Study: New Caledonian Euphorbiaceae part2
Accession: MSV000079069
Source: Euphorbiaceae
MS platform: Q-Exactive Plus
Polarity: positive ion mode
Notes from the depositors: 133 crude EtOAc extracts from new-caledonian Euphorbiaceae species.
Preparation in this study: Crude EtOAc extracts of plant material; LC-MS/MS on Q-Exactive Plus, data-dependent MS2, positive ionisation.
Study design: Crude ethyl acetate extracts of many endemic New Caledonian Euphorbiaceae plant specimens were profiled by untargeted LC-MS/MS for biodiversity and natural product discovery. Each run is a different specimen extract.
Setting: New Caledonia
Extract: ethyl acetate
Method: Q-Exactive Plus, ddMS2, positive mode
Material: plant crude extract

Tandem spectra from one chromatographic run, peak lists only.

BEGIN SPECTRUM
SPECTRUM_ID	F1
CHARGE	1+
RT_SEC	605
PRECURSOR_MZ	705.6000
"ProductMz","RelativeIntensity (%)"
"57.071","1"
"93.070","1"
"95.086","1"
"109.102","1"
"110.089","1"
"130.072","1"
"135.118","1"
"264.228","1"
"316.140","1"
"383.140","1"
"439.203","10"
"440.207","1"
"495.265","16"
"496.268","3"
"551.328","1"
"675.801","1"
"705.603","100"
END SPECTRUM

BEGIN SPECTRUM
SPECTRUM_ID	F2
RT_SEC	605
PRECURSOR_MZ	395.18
"ProductMz","RelativeIntensity (%)"
"57.070","2"
"69.071","4"
"81.070","4"
"83.086","3"
"85.065","2"
"95.086","4"
"98.097","100"
"99.100","3"
"109.101","3"
"135.117","2"
"147.117","4"
"159.116","2"
"161.133","2"
"182.154","16"
"311.117","50"
"312.120","5"
END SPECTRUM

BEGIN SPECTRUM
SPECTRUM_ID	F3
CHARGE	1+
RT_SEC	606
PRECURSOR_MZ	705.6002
"ProductMz","RelativeIntensity (%)"
"81.071","1"
"439.202","2"
"495.265","5"
"705.598","100"
END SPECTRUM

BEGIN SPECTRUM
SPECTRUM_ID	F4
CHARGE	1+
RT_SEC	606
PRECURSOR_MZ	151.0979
"ProductMz","RelativeIntensity (%)"
"56.050","3"
"67.030","9"
"68.033","4"
"68.050","9"
"69.045","10"
"82.066","5"
"83.061","9"
"84.056","7"
"93.045","3"
"95.061","4"
"97.076","4"
"107.061","3"
"109.076","15"
"110.072","51"
"111.079","79"
"112.083","3"
"122.072","4"
"123.092","3"
"124.087","14"
"134.071","12"
"135.092","6"
"151.098","100"
END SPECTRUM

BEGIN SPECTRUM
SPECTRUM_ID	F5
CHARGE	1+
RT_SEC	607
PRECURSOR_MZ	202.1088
"ProductMz","RelativeIntensity (%)"
"64.019","3"
"68.050","3"
"79.030","5"
"93.045","6"
"95.061","2"
"102.092","4"
"114.956","2"
"119.061","3"
"120.056","17"
"121.064","4"
"134.071","5"
"145.101","2"
"161.082","100"
"162.089","6"
"175.098","4"
"179.093","5"
"202.109","16"
END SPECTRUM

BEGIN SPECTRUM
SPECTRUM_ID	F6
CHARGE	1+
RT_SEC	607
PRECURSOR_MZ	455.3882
"ProductMz","RelativeIntensity (%)"
"55.055","17"
"69.070","26"
"81.070","29"
"83.086","29"
"93.070","18"
"95.086","100"
"97.101","48"
"107.086","47"
"109.101","99"
"119.085","19"
"121.101","72"
"123.117","43"
"133.101","23"
"135.117","41"
"137.133","19"
"147.117","22"
"149.132","37"
"161.132","23"
"308.807","19"
"309.809","27"
"319.794","42"
"337.804","28"
END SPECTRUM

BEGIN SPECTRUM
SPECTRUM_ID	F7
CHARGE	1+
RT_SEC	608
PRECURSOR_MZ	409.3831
"ProductMz","RelativeIntensity (%)"
"69.070","25"
"81.070","45"
"83.086","13"
"95.086","100"
"107.086","32"
"109.101","95"
"111.117","20"
"121.101","32"
"123.117","44"
"133.101","15"
"135.117","25"
"137.132","45"
"147.116","16"
"149.132","30"
"161.133","18"
"163.148","13"
"191.178","15"
"203.180","26"
"205.195","20"
"217.194","17"
"231.211","16"
"308.806","17"
END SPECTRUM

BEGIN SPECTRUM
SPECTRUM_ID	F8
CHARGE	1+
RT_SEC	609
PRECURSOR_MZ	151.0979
"ProductMz","RelativeIntensity (%)"
"67.030","9"
"68.033","4"
"68.050","9"
"69.045","8"
"82.066","5"
"83.061","9"
"84.056","6"
"93.045","3"
"95.061","4"
"97.076","5"
"107.061","3"
"109.076","15"
"110.072","44"
"110.083","6"
"111.079","81"
"112.083","3"
"122.072","4"
"123.092","3"
"124.087","17"
"134.071","11"
"135.092","5"
"151.098","100"
END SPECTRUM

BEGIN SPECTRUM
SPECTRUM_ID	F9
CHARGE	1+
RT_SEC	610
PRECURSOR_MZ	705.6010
"ProductMz","RelativeIntensity (%)"
"57.989","1"
"63.951","14"
"74.097","1"
"99.945","1"
"101.887","1"
"110.039","1"
"173.031","1"
"179.789","1"
"375.898","1"
"439.203","2"
"495.266","6"
"613.081","1"
"705.599","100"
END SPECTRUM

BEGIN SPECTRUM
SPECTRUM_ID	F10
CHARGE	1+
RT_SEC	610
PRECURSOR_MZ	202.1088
"ProductMz","RelativeIntensity (%)"
"64.012","3"
"68.050","2"
"79.030","5"
"93.045","6"
"95.061","3"
"102.092","3"
"114.956","4"
"119.061","3"
"120.056","16"
"121.064","4"
"134.071","5"
"145.101","2"
"161.082","100"
"162.088","6"
"175.098","4"
"179.093","5"
"202.109","20"
END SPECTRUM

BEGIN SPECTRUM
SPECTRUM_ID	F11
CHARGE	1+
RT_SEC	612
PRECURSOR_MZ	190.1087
"ProductMz","RelativeIntensity (%)"
"66.034","14"
"67.030","28"
"80.050","29"
"81.045","12"
"95.060","9"
"107.061","50"
"108.056","26"
"109.076","10"
"110.071","18"
"111.080","18"
"121.076","9"
"122.071","27"
"133.101","11"
"136.087","8"
"147.066","15"
"148.087","76"
"149.082","100"
"150.090","49"
"150.102","8"
"163.097","28"
"173.082","24"
"190.108","83"
END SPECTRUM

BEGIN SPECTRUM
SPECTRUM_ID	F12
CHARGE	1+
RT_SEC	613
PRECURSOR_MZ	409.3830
"ProductMz","RelativeIntensity (%)"
"64.060","14"
"69.070","18"
"81.070","49"
"83.086","12"
"95.086","100"
"107.086","22"
"109.101","60"
"111.117","12"
"121.101","29"
"123.117","34"
"133.102","13"
"135.117","23"
"137.132","58"
"147.117","14"
"149.132","26"
"161.133","13"
"163.148","13"
"177.164","13"
"231.210","24"
"271.241","15"
"308.808","12"
"409.383","12"
END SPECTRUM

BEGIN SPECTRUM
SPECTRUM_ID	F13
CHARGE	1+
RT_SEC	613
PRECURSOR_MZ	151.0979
"ProductMz","RelativeIntensity (%)"
"56.050","3"
"63.957","3"
"67.030","9"
"68.033","4"
"68.050","9"
"69.045","10"
"82.066","4"
"83.061","9"
"84.056","8"
"93.045","3"
"95.061","4"
"97.076","5"
"109.076","16"
"110.072","51"
"111.079","83"
"112.083","3"
"122.071","5"
"123.092","3"
"124.087","16"
"134.071","12"
"135.092","5"
"151.098","100"
END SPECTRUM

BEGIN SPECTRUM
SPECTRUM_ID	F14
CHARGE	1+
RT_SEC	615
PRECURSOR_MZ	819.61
"ProductMz","RelativeIntensity (%)"
"67.055","2"
"89.060","5"
"93.071","2"
"112.087","2"
"361.234","14"
"379.245","100"
"380.248","10"
"819.609","83"
END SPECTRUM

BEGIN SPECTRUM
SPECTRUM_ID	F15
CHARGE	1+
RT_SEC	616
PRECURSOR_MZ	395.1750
"ProductMz","RelativeIntensity (%)"
"57.070","3"
"69.070","2"
"81.070","3"
"83.086","2"
"85.065","3"
"95.086","4"
"96.081","2"
"98.097","100"
"99.100","3"
"107.086","3"
"109.102","3"
"145.101","2"
"159.117","3"
"182.154","16"
"197.201","2"
"311.117","50"
"312.120","5"
END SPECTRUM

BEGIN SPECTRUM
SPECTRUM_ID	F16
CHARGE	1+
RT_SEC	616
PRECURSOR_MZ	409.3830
"ProductMz","RelativeIntensity (%)"
"69.070","22"
"81.070","52"
"83.086","10"
"95.086","100"
"107.086","21"
"109.101","50"
"111.117","14"
"121.101","37"
"123.117","33"
"133.101","12"
"135.117","26"
"137.132","62"
"147.117","16"
"149.132","27"
"161.132","12"
"163.148","14"
"175.148","12"
"177.164","11"
"231.210","26"
"259.241","11"
"271.242","16"
"409.384","11"
END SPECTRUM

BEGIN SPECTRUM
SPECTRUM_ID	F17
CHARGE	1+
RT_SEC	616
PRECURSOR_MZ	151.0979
"ProductMz","RelativeIntensity (%)"
"56.050","3"
"67.030","7"
"68.033","4"
"68.050","9"
"69.045","10"
"82.066","4"
"83.061","8"
"84.056","7"
"93.045","3"
"95.061","3"
"97.076","4"
"107.061","3"
"109.077","14"
"110.072","46"
"111.079","77"
"112.083","3"
"122.071","4"
"123.092","3"
"124.087","15"
"134.071","12"
"135.092","5"
"151.098","100"
END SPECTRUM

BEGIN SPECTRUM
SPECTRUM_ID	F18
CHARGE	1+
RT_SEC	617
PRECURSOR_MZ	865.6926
"ProductMz","RelativeIntensity (%)"
"81.070","2"
"95.086","2"
"249.148","3"
"263.163","2"
"333.241","7"
"347.221","3"
"361.237","9"
"377.268","3"
"413.305","7"
"415.283","3"
"431.315","2"
"547.416","2"
"565.424","10"
"566.428","2"
"583.435","100"
"584.439","24"
"601.446","8"
END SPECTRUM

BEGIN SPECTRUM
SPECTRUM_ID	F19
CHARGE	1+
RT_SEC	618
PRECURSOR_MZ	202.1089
"ProductMz","RelativeIntensity (%)"
"68.050","3"
"79.030","4"
"93.045","6"
"95.061","3"
"102.092","3"
"119.061","3"
"120.056","18"
"121.064","5"
"134.071","6"
"135.066","3"
"160.086","2"
"161.082","100"
"162.089","8"
"175.098","5"
"179.092","5"
"202.109","22"
END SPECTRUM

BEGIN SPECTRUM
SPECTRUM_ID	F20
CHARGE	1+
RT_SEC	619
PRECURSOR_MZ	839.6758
"ProductMz","RelativeIntensity (%)"
"249.148","4"
"333.242","7"
"347.222","3"
"359.221","2"
"361.237","11"
"377.268","4"
"413.305","7"
"415.284","2"
"431.315","3"
"547.414","2"
"565.425","10"
"566.431","2"
"583.435","100"
"584.439","26"
"601.446","9"
"602.447","2"
END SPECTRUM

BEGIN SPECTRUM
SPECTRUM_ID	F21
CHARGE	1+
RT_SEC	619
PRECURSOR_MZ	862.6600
"ProductMz","RelativeIntensity (%)"
"89.060","1"
"577.426","1"
"605.417","17"
"606.421","11"
"607.428","3"
"862.660","100"
END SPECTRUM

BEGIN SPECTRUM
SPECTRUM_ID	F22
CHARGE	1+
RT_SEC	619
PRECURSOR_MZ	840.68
"ProductMz","RelativeIntensity (%)"
"95.086","2"
"249.148","5"
"315.232","2"
"333.242","9"
"334.246","3"
"347.222","2"
"359.220","2"
"361.237","11"
"362.241","3"
"377.268","4"
"413.305","8"
"414.308","3"
"415.282","3"
"431.315","3"
"565.425","10"
"566.430","6"
"583.436","100"
"584.439","65"
"585.442","10"
"601.446","8"
"602.449","6"
END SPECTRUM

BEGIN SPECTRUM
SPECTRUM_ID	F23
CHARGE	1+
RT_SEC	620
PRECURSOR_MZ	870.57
"ProductMz","RelativeIntensity (%)"
"459.218","20"
"460.224","9"
"461.233","3"
"491.244","3"
"492.252","4"
"505.217","3"
"519.238","11"
"520.244","3"
"531.239","8"
"532.245","5"
"533.255","100"
"534.257","3"
"560.241","3"
"565.282","3"
"577.245","3"
"591.259","4"
"592.268","36"
"593.276","59"
END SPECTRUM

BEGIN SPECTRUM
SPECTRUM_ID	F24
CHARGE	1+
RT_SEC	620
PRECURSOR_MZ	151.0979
"ProductMz","RelativeIntensity (%)"
"56.050","3"
"58.066","3"
"67.030","8"
"68.033","4"
"68.050","10"
"69.045","9"
"82.066","5"
"83.061","11"
"84.056","7"
"93.045","3"
"95.061","4"
"97.076","4"
"109.076","15"
"110.072","48"
"111.079","82"
"112.082","3"
"122.071","3"
"123.092","3"
"124.087","17"
"134.071","10"
"135.092","5"
"151.098","100"
END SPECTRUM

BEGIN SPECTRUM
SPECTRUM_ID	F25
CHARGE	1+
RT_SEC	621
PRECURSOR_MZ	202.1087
"ProductMz","RelativeIntensity (%)"
"68.050","3"
"79.030","5"
"93.045","6"
"95.061","2"
"102.092","3"
"107.061","2"
"114.956","4"
"119.061","3"
"120.056","16"
"121.064","5"
"134.071","5"
"160.087","2"
"161.082","100"
"162.088","7"
"175.097","4"
"179.093","5"
"202.109","19"
END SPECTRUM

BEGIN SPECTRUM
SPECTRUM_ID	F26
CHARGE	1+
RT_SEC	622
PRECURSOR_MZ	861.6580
"ProductMz","RelativeIntensity (%)"
"89.060","1"
"577.428","1"
"605.417","14"
"606.421","4"
"861.657","100"
END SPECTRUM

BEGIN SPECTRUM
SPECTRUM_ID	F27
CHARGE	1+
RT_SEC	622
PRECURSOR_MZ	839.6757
"ProductMz","RelativeIntensity (%)"
"263.164","14"
"301.216","2"
"303.231","3"
"315.232","3"
"317.248","3"
"333.242","8"
"361.237","5"
"377.269","3"
"413.305","6"
"415.282","2"
"431.317","2"
"547.414","2"
"565.425","9"
"566.427","3"
"583.435","100"
"584.439","25"
"601.446","9"
"602.448","2"
END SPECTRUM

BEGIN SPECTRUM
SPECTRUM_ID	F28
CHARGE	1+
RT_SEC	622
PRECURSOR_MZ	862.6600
"ProductMz","RelativeIntensity (%)"
"64.095","1"
"89.060","1"
"577.425","1"
"605.417","14"
"606.420","9"
"607.430","2"
"862.661","100"
END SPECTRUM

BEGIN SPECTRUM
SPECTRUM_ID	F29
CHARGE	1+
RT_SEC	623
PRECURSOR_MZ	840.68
"ProductMz","RelativeIntensity (%)"
"95.086","3"
"263.164","21"
"264.167","3"
"301.216","3"
"303.232","4"
"315.231","4"
"317.211","3"
"317.248","4"
"333.242","11"
"334.245","3"
"359.222","3"
"361.237","8"
"377.269","5"
"413.305","8"
"414.307","3"
"565.425","10"
"566.428","8"
"583.436","100"
"584.439","70"
"585.443","10"
"601.445","8"
"602.450","6"
END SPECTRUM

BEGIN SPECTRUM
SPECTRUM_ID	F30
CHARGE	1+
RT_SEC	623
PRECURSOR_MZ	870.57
"ProductMz","RelativeIntensity (%)"
"459.217","19"
"460.224","8"
"461.232","4"
"491.245","2"
"492.252","4"
"505.219","3"
"519.239","10"
"520.244","3"
"531.240","8"
"532.245","6"
"533.255","100"
"534.258","2"
"560.241","3"
"565.281","2"
"577.244","3"
"591.259","4"
"592.268","34"
"593.276","54"
END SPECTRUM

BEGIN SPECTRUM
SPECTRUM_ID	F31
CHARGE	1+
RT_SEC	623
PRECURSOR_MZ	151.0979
"ProductMz","RelativeIntensity (%)"
"67.030","10"
"68.033","4"
"68.050","11"
"69.045","10"
"81.045","3"
"82.066","6"
"83.061","9"
"84.056","7"
"93.045","3"
"95.061","5"
"97.076","5"
"107.061","3"
"109.076","16"
"110.072","49"
"111.079","84"
"112.083","3"
"122.071","5"
"123.092","3"
"124.087","17"
"134.071","12"
"135.092","5"
"151.098","100"
END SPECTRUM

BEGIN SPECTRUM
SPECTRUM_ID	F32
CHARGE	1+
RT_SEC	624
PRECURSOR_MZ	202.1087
"ProductMz","RelativeIntensity (%)"
"64.019","5"
"68.050","4"
"79.030","4"
"93.045","7"
"95.061","3"
"102.092","4"
"114.957","3"
"119.061","3"
"120.056","16"
"121.064","4"
"134.071","5"
"161.082","100"
"162.088","6"
"175.098","4"
"179.093","6"
"202.109","19"
END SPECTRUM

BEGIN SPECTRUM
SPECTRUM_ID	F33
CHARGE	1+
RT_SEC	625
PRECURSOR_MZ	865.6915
"ProductMz","RelativeIntensity (%)"
"69.071","2"
"95.086","4"
"263.164","10"
"303.231","3"
"315.233","2"
"317.247","3"
"319.226","3"
"331.226","4"
"333.242","9"
"347.221","5"
"359.221","6"
"361.237","16"
"399.289","20"
"400.294","2"
"413.304","5"
"417.300","5"
"547.416","3"
"565.425","16"
"566.427","4"
"583.436","100"
"584.439","24"
"601.447","6"
END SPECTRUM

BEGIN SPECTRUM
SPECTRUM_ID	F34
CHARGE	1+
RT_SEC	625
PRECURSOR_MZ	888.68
"ProductMz","RelativeIntensity (%)"
"65.923","1"
"69.070","1"
"475.213","1"
"503.245","2"
"504.246","2"
"515.247","1"
"521.252","1"
"531.238","3"
"532.244","4"
"549.247","3"
"550.253","4"
"551.259","1"
"559.237","2"
"560.239","2"
"591.264","2"
"592.263","2"
"605.417","15"
"606.421","10"
"607.424","2"
"609.272","2"
"610.275","3"
"888.676","100"
END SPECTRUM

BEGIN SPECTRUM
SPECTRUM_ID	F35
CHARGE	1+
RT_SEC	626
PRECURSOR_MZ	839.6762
"ProductMz","RelativeIntensity (%)"
"81.071","2"
"249.149","7"
"263.164","3"
"303.231","3"
"331.226","4"
"333.242","7"
"347.222","5"
"359.221","8"
"361.237","24"
"362.241","3"
"389.268","2"
"399.289","32"
"400.292","5"
"417.300","7"
"547.417","3"
"565.425","19"
"566.428","5"
"583.436","100"
"584.439","26"
"601.446","6"
END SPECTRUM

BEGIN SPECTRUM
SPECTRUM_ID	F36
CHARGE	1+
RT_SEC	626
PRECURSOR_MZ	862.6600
"ProductMz","RelativeIntensity (%)"
"89.060","2"
"411.252","2"
"577.421","1"
"605.417","16"
"606.421","10"
"606.511","1"
"607.425","2"
"862.660","100"
END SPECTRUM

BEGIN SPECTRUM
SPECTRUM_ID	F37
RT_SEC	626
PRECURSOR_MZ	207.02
"ProductMz","RelativeIntensity (%)"
"95.061","4"
"109.076","2"
"112.087","3"
"115.964","100"
"116.972","3"
"124.087","3"
"133.975","21"
"137.082","13"
"148.087","2"
"150.103","2"
"161.082","2"
"164.093","2"
"165.113","3"
"179.093","4"
"184.002","3"
"189.114","3"
END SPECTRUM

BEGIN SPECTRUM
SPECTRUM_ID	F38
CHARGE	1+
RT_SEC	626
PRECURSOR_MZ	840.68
"ProductMz","RelativeIntensity (%)"
"95.086","4"
"249.148","8"
"263.164","8"
"303.232","4"
"331.226","5"
"333.242","11"
"347.221","6"
"359.221","9"
"360.225","4"
"361.237","25"
"362.240","8"
"399.289","36"
"400.293","15"
"417.300","9"
"565.424","19"
"566.428","12"
"567.439","4"
"583.436","100"
"584.439","67"
"585.443","11"
"601.445","6"
"602.449","4"
END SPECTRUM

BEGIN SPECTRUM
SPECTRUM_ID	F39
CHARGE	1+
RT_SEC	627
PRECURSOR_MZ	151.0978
"ProductMz","RelativeIntensity (%)"
"56.050","3"
"67.030","8"
"68.033","4"
"68.050","9"
"69.045","10"
"82.066","5"
"83.061","9"
"84.056","8"
"93.045","3"
"95.061","4"
"97.076","4"
"107.061","3"
"109.076","14"
"110.072","46"
"111.079","84"
"112.083","4"
"122.072","4"
"123.092","3"
"124.087","17"
"134.071","11"
"135.092","5"
"151.098","100"
END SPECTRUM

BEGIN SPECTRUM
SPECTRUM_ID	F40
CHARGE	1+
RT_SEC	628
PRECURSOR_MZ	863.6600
"ProductMz","RelativeIntensity (%)"
"605.418","7"
"606.421","20"
"607.424","7"
"608.429","1"
"863.664","100"
END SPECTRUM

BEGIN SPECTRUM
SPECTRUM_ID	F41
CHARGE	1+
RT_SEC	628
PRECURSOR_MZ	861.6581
"ProductMz","RelativeIntensity (%)"
"89.060","1"
"577.424","1"
"605.417","15"
"606.421","3"
"861.657","100"
END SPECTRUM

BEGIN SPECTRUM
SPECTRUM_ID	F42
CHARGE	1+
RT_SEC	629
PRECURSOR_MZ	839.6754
"ProductMz","RelativeIntensity (%)"
"263.164","8"
"315.232","2"
"317.248","2"
"319.227","2"
"331.227","3"
"333.242","9"
"347.222","6"
"359.221","4"
"361.237","13"
"377.268","4"
"399.289","10"
"413.304","7"
"415.283","3"
"417.298","2"
"431.316","2"
"547.415","3"
"565.425","13"
"566.428","4"
"583.435","100"
"584.439","26"
"601.447","5"
END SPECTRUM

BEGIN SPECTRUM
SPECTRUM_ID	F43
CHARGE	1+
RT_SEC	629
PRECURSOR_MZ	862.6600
"ProductMz","RelativeIntensity (%)"
"64.095","1"
"411.252","1"
"577.427","1"
"605.417","17"
"606.421","10"
"607.423","1"
"862.660","100"
END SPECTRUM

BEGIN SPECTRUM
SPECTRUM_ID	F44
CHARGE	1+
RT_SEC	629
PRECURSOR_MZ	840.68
"ProductMz","RelativeIntensity (%)"
"263.164","8"
"319.226","3"
"333.242","12"
"334.245","4"
"347.221","7"
"359.221","4"
"361.237","18"
"362.240","6"
"377.269","4"
"399.289","11"
"400.293","4"
"413.305","9"
"414.309","4"
"415.283","4"
"431.316","3"
"565.425","12"
"566.429","8"
"583.436","100"
"584.439","65"
"585.442","10"
"601.446","6"
"602.451","4"
END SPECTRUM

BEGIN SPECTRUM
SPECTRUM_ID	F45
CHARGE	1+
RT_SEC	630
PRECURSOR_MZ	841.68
"ProductMz","RelativeIntensity (%)"
"95.086","3"
"263.164","7"
"264.168","3"
"333.242","9"
"334.246","6"
"347.221","5"
"348.224","4"
"361.237","11"
"362.240","10"
"399.290","5"
"400.293","6"
"413.304","6"
"414.308","7"
"548.416","3"
"565.426","5"
"566.428","11"
"567.435","6"
"583.436","38"
"584.439","100"
"585.442","38"
"586.444","4"
"602.450","5"
END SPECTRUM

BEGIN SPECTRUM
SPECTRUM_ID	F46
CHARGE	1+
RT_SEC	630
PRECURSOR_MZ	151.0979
"ProductMz","RelativeIntensity (%)"
"56.050","3"
"67.030","7"
"68.033","4"
"68.050","9"
"69.045","10"
"82.066","4"
"83.061","9"
"84.056","7"
"93.045","3"
"95.061","4"
"97.076","4"
"107.061","3"
"109.077","14"
"110.072","47"
"111.079","81"
"112.083","3"
"122.071","4"
"123.092","3"
"124.087","18"
"134.071","12"
"135.092","5"
"151.098","100"
END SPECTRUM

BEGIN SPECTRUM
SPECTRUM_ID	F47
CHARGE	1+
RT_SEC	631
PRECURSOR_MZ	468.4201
"ProductMz","RelativeIntensity (%)"
"67.055","18"
"69.070","58"
"81.070","100"
"84.081","61"
"93.070","27"
"95.086","50"
"96.081","10"
"105.070","12"
"107.086","27"
"109.102","35"
"121.101","20"
"123.117","15"
"126.091","11"
"135.117","17"
"137.132","9"
"147.117","10"
"149.133","11"
"152.143","21"
"203.070","9"
"220.206","9"
"450.410","11"
"468.422","25"
END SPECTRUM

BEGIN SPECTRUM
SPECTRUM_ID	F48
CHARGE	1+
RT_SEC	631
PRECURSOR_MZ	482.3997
"ProductMz","RelativeIntensity (%)"
"67.055","16"
"69.070","66"
"79.055","11"
"81.070","100"
"89.060","12"
"93.070","29"
"94.065","16"
"95.086","47"
"96.081","14"
"105.070","13"
"107.086","40"
"108.081","19"
"109.102","24"
"119.085","10"
"121.101","20"
"135.117","13"
"138.091","14"
"147.117","12"
"148.112","10"
"149.132","13"
"439.839","20"
"482.402","19"
END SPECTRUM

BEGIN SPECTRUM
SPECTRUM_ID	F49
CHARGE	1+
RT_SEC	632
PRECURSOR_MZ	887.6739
"ProductMz","RelativeIntensity (%)"
"63.952","4"
"63.956","2"
"411.253","1"
"475.218","1"
"485.237","2"
"503.243","4"
"504.249","1"
"515.246","2"
"521.255","2"
"531.239","6"
"532.246","2"
"536.247","1"
"548.243","1"
"549.250","5"
"550.255","3"
"559.236","3"
"560.236","1"
"591.260","3"
"605.418","14"
"606.423","4"
"609.271","3"
"887.674","100"
END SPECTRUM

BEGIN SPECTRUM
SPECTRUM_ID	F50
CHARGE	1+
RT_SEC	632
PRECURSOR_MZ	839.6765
"ProductMz","RelativeIntensity (%)"
"64.064","8"
"81.070","3"
"95.086","4"
"331.226","5"
"333.243","10"
"347.221","7"
"359.221","5"
"361.237","38"
"362.240","6"
"377.268","4"
"389.270","3"
"399.289","26"
"400.291","4"
"401.309","5"
"413.306","3"
"417.300","12"
"547.415","4"
"565.425","22"
"566.429","6"
"583.436","100"
"584.439","25"
"601.447","5"
END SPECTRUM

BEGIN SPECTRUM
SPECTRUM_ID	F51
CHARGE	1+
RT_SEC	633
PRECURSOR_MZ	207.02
"ProductMz","RelativeIntensity (%)"
"95.061","4"
"109.076","3"
"110.071","2"
"111.092","2"
"112.087","3"
"115.964","100"
"116.972","2"
"122.071","2"
"123.092","3"
"124.087","4"
"133.975","19"
"137.082","15"
"148.087","4"
"150.103","3"
"156.991","2"
"161.082","3"
"164.093","3"
"165.076","4"
"165.113","3"
"165.991","2"
"179.093","4"
"184.001","3"
END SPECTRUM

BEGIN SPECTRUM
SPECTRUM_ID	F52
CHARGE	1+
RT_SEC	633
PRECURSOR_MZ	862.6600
"ProductMz","RelativeIntensity (%)"
"71.086","1"
"81.070","1"
"85.076","1"
"89.060","2"
"135.117","1"
"411.252","3"
"412.256","1"
"577.427","1"
"605.417","17"
"606.422","11"
"606.512","1"
"607.424","2"
"862.660","100"
END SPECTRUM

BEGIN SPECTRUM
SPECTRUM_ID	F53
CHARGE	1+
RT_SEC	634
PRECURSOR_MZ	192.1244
"ProductMz","RelativeIntensity (%)"
"56.050","11"
"59.061","10"
"68.050","16"
"83.061","13"
"95.061","17"
"97.076","13"
"109.076","42"
"110.072","60"
"111.080","18"
"112.087","23"
"124.087","18"
"133.076","11"
"134.071","25"
"136.087","13"
"148.087","11"
"149.082","44"
"150.102","41"
"151.098","49"
"152.106","24"
"174.103","10"
"175.098","43"
"192.124","100"
END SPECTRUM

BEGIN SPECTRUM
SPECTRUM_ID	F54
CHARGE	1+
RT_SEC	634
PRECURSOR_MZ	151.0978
"ProductMz","RelativeIntensity (%)"
"56.050","3"
"67.030","9"
"68.033","4"
"68.050","9"
"69.045","10"
"82.066","4"
"83.061","9"
"84.056","7"
"93.045","3"
"94.066","3"
"95.061","4"
"97.076","4"
"107.061","3"
"109.076","16"
"110.072","47"
"111.079","85"
"122.072","4"
"123.092","3"
"124.087","16"
"134.071","13"
"135.092","5"
"151.098","100"
END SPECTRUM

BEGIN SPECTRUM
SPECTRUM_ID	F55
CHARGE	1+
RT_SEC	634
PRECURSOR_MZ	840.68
"ProductMz","RelativeIntensity (%)"
"63.968","8"
"81.070","5"
"319.227","4"
"331.227","11"
"333.242","17"
"334.246","5"
"347.222","15"
"348.226","6"
"359.222","13"
"360.226","4"
"361.237","48"
"362.240","16"
"389.269","4"
"399.289","62"
"400.292","24"
"417.300","16"
"418.304","6"
"565.425","25"
"566.428","17"
"583.435","100"
"584.439","70"
"585.443","10"
END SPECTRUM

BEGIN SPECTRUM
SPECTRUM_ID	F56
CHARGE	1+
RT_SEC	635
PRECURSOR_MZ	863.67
"ProductMz","RelativeIntensity (%)"
"65.918","1"
"81.071","1"
"107.086","1"
"605.418","8"
"606.420","17"
"607.424","7"
"863.664","100"
END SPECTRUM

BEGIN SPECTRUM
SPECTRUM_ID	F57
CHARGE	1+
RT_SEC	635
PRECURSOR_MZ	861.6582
"ProductMz","RelativeIntensity (%)"
"89.060","2"
"411.252","1"
"577.425","1"
"605.417","15"
"606.420","4"
"861.657","100"
END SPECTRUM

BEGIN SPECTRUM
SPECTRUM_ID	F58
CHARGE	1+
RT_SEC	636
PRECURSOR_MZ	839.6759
"ProductMz","RelativeIntensity (%)"
"67.055","2"
"81.070","3"
"95.086","3"
"319.226","4"
"331.226","10"
"333.242","13"
"347.221","11"
"359.222","12"
"361.237","32"
"362.241","5"
"377.269","3"
"389.268","3"
"399.289","52"
"400.292","9"
"401.264","4"
"417.300","11"
"547.412","3"
"565.425","21"
"566.428","6"
"583.435","100"
"584.438","25"
"601.446","4"
END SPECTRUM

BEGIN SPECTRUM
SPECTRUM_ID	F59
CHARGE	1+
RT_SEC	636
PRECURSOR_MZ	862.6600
"ProductMz","RelativeIntensity (%)"
"81.070","1"
"89.060","2"
"95.086","1"
"230.112","1"
"577.426","1"
"605.418","18"
"606.421","9"
"607.426","2"
"862.660","100"
END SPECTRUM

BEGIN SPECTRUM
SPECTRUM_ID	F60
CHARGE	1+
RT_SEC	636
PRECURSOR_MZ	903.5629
"ProductMz","RelativeIntensity (%)"
"63.987","19"
"459.217","27"
"460.225","100"
"461.230","36"
"473.234","18"
"492.252","70"
"493.254","14"
"505.221","30"
"515.244","12"
"519.238","64"
"520.244","31"
"533.254","20"
"547.270","25"
"548.275","9"
"575.266","13"
"591.261","11"
"593.276","15"
"606.285","13"
"635.287","24"
"636.290","9"
"825.529","33"
"826.535","15"
END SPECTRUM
